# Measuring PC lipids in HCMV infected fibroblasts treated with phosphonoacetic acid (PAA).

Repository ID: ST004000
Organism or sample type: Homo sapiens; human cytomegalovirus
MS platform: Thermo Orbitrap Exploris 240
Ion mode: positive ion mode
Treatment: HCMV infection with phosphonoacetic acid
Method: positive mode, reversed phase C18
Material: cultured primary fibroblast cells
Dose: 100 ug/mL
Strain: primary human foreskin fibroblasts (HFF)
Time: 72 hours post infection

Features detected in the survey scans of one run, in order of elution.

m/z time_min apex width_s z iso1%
468.389 10.07 9.5e4 12 - -
679.602 10.07 9.3e4 4 - -
213.204 10.07 7.4e4 23 - -
901.745 10.09 4.8e5 23 1 36
660.614 10.09 1.8e5 60 - -
640.662 10.09 6.8e4 19 - -
1443.006 10.11 1.5e5 13 1 88
858.730 10.11 8.9e4 26 - -
533.403 10.11 6.8e4 17 - -
814.632 10.11 6.8e4 12 - -
437.345 10.11 6.2e4 20 - -
306.290 10.11 6.2e4 38 - -
518.384 10.12 9.9e4 23 - -
612.183 10.12 8.3e4 45 - -
875.729 10.12 8.3e4 22 - -
562.446 10.12 7.1e4 28 - -
582.862 10.14 8.2e4 45 - -
1392.992 10.15 1.7e5 11 1 74
1397.947 10.15 9.6e4 5 1 78
424.897 10.15 9.0e4 25 - -
712.486 10.15 6.8e4 24 - -
926.757 10.17 7.0e5 21 - -
379.916 10.17 7.6e4 40 - -
1426.975 10.19 1.1e5 8 - -
312.326 10.19 1.1e5 11 - -
976.772 10.19 9.7e4 23 - -
779.592 10.19 7.6e4 30 - -
594.601 10.19 7.0e4 5 - -
630.618 10.20 4.2e5 5 1 46
1445.943 10.20 2.0e5 10 1 91
544.137 10.20 6.9e4 26 - -
1419.006 10.22 7.4e5 10 1 85
1423.961 10.22 4.9e5 11 1 89
592.457 10.22 9.2e4 42 - -
311.294 10.22 6.2e4 5 - -
800.594 10.22 6.1e4 23 - -
927.760 10.24 4.1e5 20 - -
1401.979 10.24 2.3e5 10 1 91
1467.926 10.24 1.5e5 12 1 97
953.775 10.24 1.2e5 16 - -
